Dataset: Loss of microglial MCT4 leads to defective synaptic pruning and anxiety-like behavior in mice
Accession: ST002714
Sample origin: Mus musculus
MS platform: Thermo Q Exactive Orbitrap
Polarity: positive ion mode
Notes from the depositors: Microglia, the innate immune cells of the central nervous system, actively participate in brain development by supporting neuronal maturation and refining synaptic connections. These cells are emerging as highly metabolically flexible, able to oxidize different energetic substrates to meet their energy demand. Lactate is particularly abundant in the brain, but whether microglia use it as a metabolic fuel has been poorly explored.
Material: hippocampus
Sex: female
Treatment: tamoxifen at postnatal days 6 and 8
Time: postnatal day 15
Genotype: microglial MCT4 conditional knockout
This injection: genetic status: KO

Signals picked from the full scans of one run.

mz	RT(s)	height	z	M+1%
167.999	106	2.4e5	-	-
212.012	106	2.3e5	-	-
143.011	106	1.2e5	-	-
119.026	106	1.1e5	-	-
188.128	106	1.0e5	-	-
174.999	106	9.2e4	-	-
123.046	106	8.4e4	-	-
94.065	106	6.4e4	-	-
169.123	106	5.1e4	-	-
300.528	106	4.2e4	-	-
124.112	106	4.0e4	-	-
109.524	107	3.6e5	-	-
185.115	107	3.5e5	-	-
194.022	107	3.3e5	-	-
91.006	107	1.5e5	-	-
124.544	107	1.2e5	-	-
164.067	107	1.2e5	-	-
304.212	107	1.1e5	-	-
182.978	107	1.0e5	-	-
119.523	107	9.4e4	-	-
178.159	107	9.4e4	-	-
132.035	107	9.2e4	-	-
108.023	107	6.5e4	-	-
87.004	107	6.5e4	-	-
190.958	107	6.0e4	-	-
211.132	107	5.7e4	-	-
132.048	107	5.4e4	-	-
116.524	107	5.2e4	-	-
165.091	107	4.9e4	-	-
140.015	107	4.1e4	-	-
180.045	107	6.1e5	1	10
153.994	107	5.2e5	-	-
123.049	107	4.8e5	-	-
171.149	107	4.1e5	-	-
223.989	107	3.8e5	-	-
176.144	107	3.6e5	-	-
199.015	107	3.5e5	-	-
223.142	107	3.1e5	-	-
215.979	107	2.8e5	-	-
181.015	107	2.6e5	-	-
118.032	107	1.7e5	-	-
102.091	107	1.6e5	-	-
179.014	107	9.6e4	-	-
188.958	107	7.2e4	-	-
222.017	107	6.3e4	-	-
114.055	107	5.7e4	-	-
220.523	107	5.6e4	-	-
170.961	107	5.4e4	-	-
143.981	107	5.3e4	-	-
103.956	107	5.3e4	-	-
226.952	107	4.4e4	-	-
193.122	107	4.1e4	-	-
147.984	107	4.0e4	-	-
132.531	107	3.3e5	-	-
171.100	107	2.4e5	-	-
180.022	107	2.2e5	-	-
137.000	107	9.8e4	-	-
195.020	107	9.2e4	-	-
90.005	107	7.5e4	-	-
140.068	107	6.6e4	-	-
133.530	107	6.3e4	-	-
132.066	107	4.7e4	-	-
200.013	107	4.7e4	-	-
303.059	107	4.7e4	-	-
157.029	107	4.3e4	-	-
149.988	107	4.1e4	-	-
128.071	107	3.5e4	-	-
213.983	108	4.1e5	-	-
204.106	108	2.7e5	-	-
90.507	108	1.8e5	-	-
178.991	108	1.2e5	-	-
202.126	108	6.9e4	-	-
308.091	108	5.5e4	-	-
73.047	108	4.8e4	-	-
100.051	108	4.7e4	-	-
89.506	108	3.1e5	-	-
91.054	108	5.0e4	-	-
278.610	108	4.3e4	-	-
80.948	108	3.7e4	-	-
195.025	108	2.8e4	-	-
260.022	108	1.0e5	-	-
321.131	109	6.1e5	1	16
172.133	109	5.6e5	-	-
299.149	109	5.1e5	1	16
68.993	109	4.1e5	-	-
135.081	109	4.0e5	-	-
218.064	109	1.9e5	-	-
165.076	109	1.6e5	-	-
197.551	109	1.1e5	-	-
117.066	109	9.5e4	-	-
183.010	109	9.4e4	-	-
91.505	109	9.1e4	-	-
107.086	109	7.7e4	-	-
202.159	109	7.5e4	-	-
119.086	109	6.0e4	-	-
167.982	109	5.7e4	-	-
228.269	109	5.1e4	-	-
288.641	109	4.8e4	-	-
257.168	109	4.6e4	-	-
258.983	109	4.1e4	-	-
